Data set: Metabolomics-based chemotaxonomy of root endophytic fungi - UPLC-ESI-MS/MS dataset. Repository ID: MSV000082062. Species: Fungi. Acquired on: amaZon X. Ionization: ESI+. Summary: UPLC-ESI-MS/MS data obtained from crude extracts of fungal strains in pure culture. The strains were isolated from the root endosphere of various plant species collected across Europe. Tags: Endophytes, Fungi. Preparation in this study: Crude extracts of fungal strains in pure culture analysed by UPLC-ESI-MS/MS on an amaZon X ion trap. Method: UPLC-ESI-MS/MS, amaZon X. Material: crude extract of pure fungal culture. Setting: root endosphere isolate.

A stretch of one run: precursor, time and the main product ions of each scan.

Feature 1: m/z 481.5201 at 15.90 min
325.229/16
326.203/3
355.208/100
356.192/23
357.258/4
409.906/2
453.247/4
454.327/1
463.221/1

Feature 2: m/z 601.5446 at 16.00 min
202.897/9
261.147/11
283.238/14
319.243/30
320.236/19
339.283/9
349.156/100
350.149/12
415.211/27
433.287/25
443.272/13
459.384/24
475.241/8
513.272/8
519.215/12
542.407/11
554.459/10
558.254/9
561.263/14
565.329/8
583.390/25
599.519/12

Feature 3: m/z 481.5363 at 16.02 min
176.992/5
227.076/4
239.069/11
272.258/4
283.141/25
325.202/11
355.172/100
356.172/18
371.163/4
434.976/9
435.384/10
453.259/10
454.322/5
458.272/5
460.265/5
462.353/5
463.416/8
464.358/6
464.985/4
465.285/12
466.271/4
473.178/4

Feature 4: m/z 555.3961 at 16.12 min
237.176/3
273.112/3
275.145/1
298.248/2
327.208/3
371.190/2
461.362/20
462.370/5
483.209/1
519.384/100
520.334/27
521.377/7
538.352/1
545.709/1

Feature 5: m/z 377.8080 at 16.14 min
155.073/9
157.117/9
159.148/11
171.092/10
183.048/10
195.135/10
197.014/10
213.165/10
223.127/9
237.076/8
251.174/21
252.145/12
253.128/22
269.162/5
278.175/5
283.181/19
293.200/100
294.173/14
295.196/6
297.213/10
307.211/19
335.210/5

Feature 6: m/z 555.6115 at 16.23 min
237.117/2
273.051/3
274.041/1
298.299/5
327.159/6
371.160/4
375.295/1
429.338/2
461.443/12
462.365/3
473.407/1
495.436/1
509.318/2
514.502/1
515.377/2
519.388/100
520.386/25
521.298/6
536.551/2
537.377/2
538.377/4
539.327/5

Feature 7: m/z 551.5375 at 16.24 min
237.158/13
253.086/32
282.276/12
294.220/15
295.148/62
296.262/41
298.359/63
323.232/71
324.213/14
425.172/39
428.321/17
433.231/13
465.236/28
479.169/11
491.320/13
507.166/17
509.356/100
510.373/32
511.358/15
533.236/22
534.236/19
535.400/16

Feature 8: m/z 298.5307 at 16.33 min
139.147/35
183.100/19
185.209/23
186.803/30
191.053/28
213.084/12
214.209/28
219.115/28
233.084/22
238.303/43
244.084/26
251.231/66
252.772/23
253.060/56
254.209/13
256.160/28
270.232/52
278.959/12
280.288/100
281.104/48
282.198/38
287.053/29

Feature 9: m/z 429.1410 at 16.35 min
257.960/16
261.087/72
283.200/13
285.138/13
301.062/29
309.265/93
310.215/19
311.302/100
315.049/29
324.228/16
329.158/13
366.284/16
369.244/33
371.237/43
381.269/32
383.271/22
387.216/29
388.326/26
409.310/77
410.239/59
411.313/31
412.301/13

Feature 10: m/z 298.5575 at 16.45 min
161.111/6
178.989/12
185.018/100
187.022/39
199.084/22
217.022/27
218.991/53
233.959/63
238.832/10
252.740/30
253.861/9
254.241/21
266.206/4
267.084/48
268.272/25
270.333/13
279.147/65
279.867/50
280.104/41
281.209/40

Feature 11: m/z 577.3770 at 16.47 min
237.227/2
243.244/2
253.132/10
254.211/4
291.204/3
295.154/25
307.179/2
393.097/5
464.361/2
499.456/3
502.589/2
507.395/3
515.271/3
517.358/2
535.389/53
536.433/11
537.291/3
557.366/2
558.472/3
559.379/7
560.537/7
575.348/100

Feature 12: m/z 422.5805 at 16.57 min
134.094/38
135.095/4
148.114/12
162.136/2
190.089/2
195.109/7
239.083/3
296.207/15
297.173/2
309.211/4
321.068/4
322.260/14
323.308/2
336.276/100
337.248/29
338.318/6
350.251/7
351.155/4
351.301/2
377.236/12
378.210/2
405.258/2

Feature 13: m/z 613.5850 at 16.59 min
177.070/1
295.140/5
331.163/5
333.183/3
354.909/1
355.353/2
357.026/2
371.134/3
415.195/3
457.147/1
461.348/1
483.259/1
519.386/20
520.421/9
521.408/1
542.772/1
577.403/100
578.387/28
579.395/8
597.315/2

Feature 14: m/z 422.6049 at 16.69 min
134.106/25
147.010/1
148.092/11
162.124/3
176.101/3
195.116/2
238.287/1
296.124/3
296.313/1
308.199/1
321.117/2
322.204/5
323.246/2
336.266/100
337.258/36
338.261/5
350.220/9
351.254/7
365.184/1
377.280/5
378.238/2
405.040/1

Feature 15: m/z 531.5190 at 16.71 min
257.092/13
331.209/20
349.098/100
350.095/19
359.296/26
377.279/14
403.218/17
417.051/12
443.222/19
449.251/23
471.271/12
473.344/36
474.365/19
485.262/70
486.230/24
487.257/37
489.240/28
497.540/32
512.121/15
512.417/32
513.424/20
515.342/77

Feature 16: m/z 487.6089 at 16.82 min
165.105/12
190.961/11
221.125/14
264.090/15
305.075/58
306.011/10
315.164/34
377.278/16
387.228/11
388.085/11
427.232/23
429.276/51
439.389/12
440.343/12
441.279/46
442.274/23
444.201/29
445.237/100
446.214/15
456.368/11
470.203/13
471.348/54

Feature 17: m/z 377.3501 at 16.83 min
119.114/9
159.076/10
171.056/9
195.075/18
199.087/15
225.119/11
227.179/14
237.143/12
249.125/16
250.090/10
251.117/47
252.112/23
253.140/20
269.197/15
279.183/12
283.208/25
291.195/10
293.204/100
294.161/23
307.208/14
311.160/10
335.247/12

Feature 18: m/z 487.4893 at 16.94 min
217.126/14
295.070/15
305.127/74
315.165/40
359.152/11
367.199/15
383.255/11
411.362/10
427.210/17
429.268/53
430.378/15
440.311/21
441.247/66
442.287/10
443.319/16
445.296/100
446.312/35
450.380/12
469.386/16
470.368/30
471.260/28
485.346/31

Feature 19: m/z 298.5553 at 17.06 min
134.021/21
153.022/29
154.989/12
171.050/7
180.025/15
182.996/13
184.175/29
185.177/18
186.928/24
213.022/29
236.996/18
249.022/26
250.774/13
251.211/13
253.104/39
254.211/100
265.085/39
268.237/78
270.273/68
279.221/23
280.152/35
281.272/15

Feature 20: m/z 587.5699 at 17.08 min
243.178/6
303.178/10
335.146/90
336.142/17
357.013/7
372.240/10
393.132/8
474.111/26
474.338/29
475.282/35
476.325/11
483.272/8
515.229/6
527.390/8
530.325/100
531.345/53
532.254/6
541.385/11
543.411/13
568.245/8
569.380/18
571.291/8

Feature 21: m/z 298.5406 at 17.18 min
100.025/41
109.145/16
148.052/17
165.052/13
171.958/12
181.178/51
191.178/29
219.272/100
234.990/42
237.115/63
241.178/40
246.209/24
251.052/18
252.741/31
252.995/44
253.181/60
253.959/39
254.955/15
255.273/45
268.335/48
281.115/24
282.208/62

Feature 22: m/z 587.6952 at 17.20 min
283.246/15
295.272/85
335.135/35
341.198/14
393.194/19
420.677/17
445.408/17
459.379/14
474.310/34
475.313/18
530.302/100
531.403/58
537.505/14
541.274/16
543.314/27
547.515/14
549.498/20
568.361/14
569.295/29
570.345/33
571.377/37
585.489/13

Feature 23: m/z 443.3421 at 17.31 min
213.025/22
261.076/99
271.029/45
309.206/29
315.225/40
329.127/23
358.168/20
367.254/19
379.203/32
382.328/19
383.260/27
384.339/25
385.318/100
397.276/51
399.216/22
403.079/23
423.204/59
424.311/40
425.232/58
426.241/18
427.258/25
441.379/18

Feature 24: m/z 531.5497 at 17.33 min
320.147/18
331.087/17
349.152/97
411.288/26
417.258/27
471.238/19
472.324/26
473.223/31
483.158/19
484.325/20
485.294/56
486.083/18
487.288/26
488.361/17
489.287/58
491.299/16
511.303/25
512.368/18
513.216/24
514.289/22
515.245/100
529.387/59

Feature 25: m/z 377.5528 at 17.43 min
155.079/6
183.119/12
185.144/7
197.114/5
211.167/6
213.179/9
223.089/6
227.224/7
237.199/5
251.150/46
252.150/10
253.167/20
254.168/7
269.192/7
279.152/6
283.219/16
293.197/100
294.182/20
297.241/16
307.232/22
311.206/4
335.270/5

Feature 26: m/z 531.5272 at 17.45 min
265.053/22
349.088/100
359.282/25
411.317/29
432.320/18
452.291/32
465.741/20
473.275/55
474.390/28
485.058/23
485.238/20
486.279/27
487.300/57
489.296/71
490.342/22
512.666/21
513.271/47
514.310/29
515.310/43
515.498/18
516.364/30
529.488/72

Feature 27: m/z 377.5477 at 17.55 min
171.154/8
183.099/19
185.160/6
197.113/6
199.132/7
213.176/8
223.159/6
227.122/10
237.163/9
251.130/36
252.166/10
253.185/34
269.214/13
279.179/8
283.234/17
293.174/100
294.202/21
297.233/12
298.222/7
307.219/26
321.195/8
335.200/9

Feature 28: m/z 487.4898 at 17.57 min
264.083/13
265.225/16
305.138/81
315.070/24
338.040/16
367.199/12
397.201/12
416.304/14
429.260/27
439.313/13
441.047/12
441.346/25
442.206/13
443.211/12
444.861/20
445.210/100
446.327/36
464.430/13
466.261/12
469.277/30
470.272/15
471.356/44

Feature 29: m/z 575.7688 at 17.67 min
239.079/22
265.157/26
283.235/37
319.323/29
322.902/22
393.216/25
405.152/31
441.116/23
447.265/33
455.350/41
489.265/25
503.402/22
513.130/37
517.212/26
529.178/29
533.248/100
534.287/50
535.292/26
549.388/23
554.203/24
556.294/46
557.150/23

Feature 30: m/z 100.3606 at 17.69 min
100.543/100

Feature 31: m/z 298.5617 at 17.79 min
118.959/46
127.147/54
163.178/43
186.865/33
191.027/39
219.022/56
226.272/34
241.022/36
257.992/43
261.210/64
276.131/100
277.085/50
278.939/75
279.962/34
280.168/31
292.366/32

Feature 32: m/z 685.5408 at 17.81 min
298.334/9
354.939/22
356.053/17
360.233/10
401.200/12
429.003/100
430.013/42
430.992/10
561.293/10
575.434/9
595.504/11
601.490/10
619.665/8
638.352/13
640.243/10
644.461/8
659.528/8
666.354/15
666.685/34
667.668/22
674.171/10
683.341/26

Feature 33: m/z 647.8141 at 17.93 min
235.016/6
273.112/4
291.101/12
329.198/14
330.220/6
347.143/17
385.195/40
386.176/7
403.220/3
426.880/3
441.286/100
442.234/27
479.227/5
535.340/5
536.255/3
591.359/47
592.385/17
593.333/3
601.426/4
633.308/3
636.740/4
637.377/4

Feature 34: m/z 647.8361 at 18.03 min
235.073/6
291.029/11
292.203/4
329.122/13
347.177/18
367.158/4
385.221/46
386.155/15
423.134/6
441.271/100
442.229/31
443.249/4
479.222/4
535.254/5
591.316/45
592.284/21
630.651/4
630.963/4
631.589/4
632.087/4
637.329/4
637.671/4

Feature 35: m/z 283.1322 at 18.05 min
135.136/8
184.017/100
201.962/32
203.013/42
208.257/5
219.943/6
220.961/10
222.110/6
225.035/5
241.798/9
247.238/34
257.921/10
258.939/5
259.843/12
260.302/5
262.978/8
264.167/7
265.195/28

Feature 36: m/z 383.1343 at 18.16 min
283.078/50
283.886/100
284.114/19
285.087/17
299.991/11
300.992/11
301.849/28
302.366/15
302.895/19
303.215/24
303.716/13
304.045/14
304.891/16
305.359/10
306.133/13
310.311/11
327.121/31
327.879/10
363.170/10
364.184/17
365.357/19
369.790/24

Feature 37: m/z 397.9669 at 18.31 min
217.185/26
253.194/100
270.193/47
271.199/85
273.232/25
284.059/27
300.117/66
310.074/93
311.139/46
337.207/52
363.330/82
364.296/69
375.823/31
378.294/88
378.715/50
379.163/43
379.733/28
380.245/26
386.271/25
390.211/25
393.050/35
394.051/27

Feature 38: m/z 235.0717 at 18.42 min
131.020/16
189.110/100
189.977/21
191.083/84
192.010/30
193.042/13
197.067/13
197.978/25
206.939/36
209.927/12
213.855/23
216.046/18
217.074/96
217.937/49
218.941/36
220.013/13

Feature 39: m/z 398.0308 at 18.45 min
251.156/14
253.212/50
254.178/13
271.187/46
272.091/20
294.170/12
310.114/67
312.243/14
326.153/12
337.284/25
338.327/22
351.040/12
363.314/100
364.279/20
377.283/12
378.305/71
380.270/15
380.927/12
381.228/19
392.236/12
392.999/14
395.666/11

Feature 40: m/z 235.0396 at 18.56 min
131.042/13
135.944/14
158.068/10
159.118/20
173.112/21
176.111/15
177.170/9
189.051/53
189.983/16
191.084/25
192.061/28
193.065/9
203.950/13
204.921/15
207.102/40
215.082/15
215.948/22
216.997/100
217.975/28
219.041/51
232.916/11

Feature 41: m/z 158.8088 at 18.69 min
113.002/13
140.049/15
140.939/15
141.988/55
148.909/17
149.930/100

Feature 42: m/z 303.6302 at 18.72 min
203.030/4
236.832/3
238.959/3
243.030/6
260.902/5
266.068/4
275.259/3
275.853/7
276.798/6
278.811/21
279.859/10
280.784/100
281.346/11
281.776/5
282.224/4
283.008/5
284.147/4
285.115/3
287.004/4
297.147/4
300.310/4
301.961/4

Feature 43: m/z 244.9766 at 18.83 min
120.078/9
135.035/20
165.084/3
171.075/6
173.006/100
184.001/9
184.965/6
198.971/4
201.940/4
202.935/5
203.986/3
215.036/3
217.047/4
219.213/3
219.855/5
221.051/5
221.824/10
225.121/7
226.167/5
227.135/4
228.991/8
243.129/10

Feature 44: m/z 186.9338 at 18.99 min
112.995/16
115.001/100
125.007/35
128.901/12
135.953/11
140.944/26
142.947/33
155.005/41
158.894/21
161.925/35
163.150/13
163.976/54
167.064/18
167.991/17
172.915/13
176.816/12

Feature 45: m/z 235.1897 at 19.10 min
131.043/27
133.043/7
135.055/13
158.048/14
159.095/16
163.071/20
165.111/10
173.100/27
175.090/17
176.070/17
189.080/100
189.929/7
191.112/38
192.040/7
193.026/26
193.925/10
203.897/7
204.979/6
207.013/24
217.033/63
219.019/17
231.900/9

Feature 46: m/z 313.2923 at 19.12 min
111.065/35
123.107/62
125.160/46
137.098/48
151.109/62
165.094/47
173.096/34
180.181/55
219.141/55
222.178/38
237.186/100
238.978/45
239.276/48
241.803/31
257.195/81
284.053/28
289.733/35
293.006/60
293.888/44
294.110/35
295.203/86
311.743/56

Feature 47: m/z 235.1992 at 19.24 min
131.082/11
149.090/10
158.070/7
159.157/27
160.003/5
161.045/8
163.087/29
164.878/8
173.120/37
175.037/11
176.076/12
189.118/100
191.056/50
191.990/9
192.862/13
193.077/11
206.970/16
216.029/6
217.023/77
217.199/13
219.110/9
220.043/7

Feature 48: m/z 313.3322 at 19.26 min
109.109/52
123.077/36
137.064/27
149.134/17
187.021/17
187.213/23
191.898/20
200.151/17
239.143/21
257.195/100
258.159/24
271.736/19
276.991/25
283.918/34
295.067/27
295.772/27
296.267/21
299.084/18
301.123/23
304.772/35
306.834/20
310.890/16
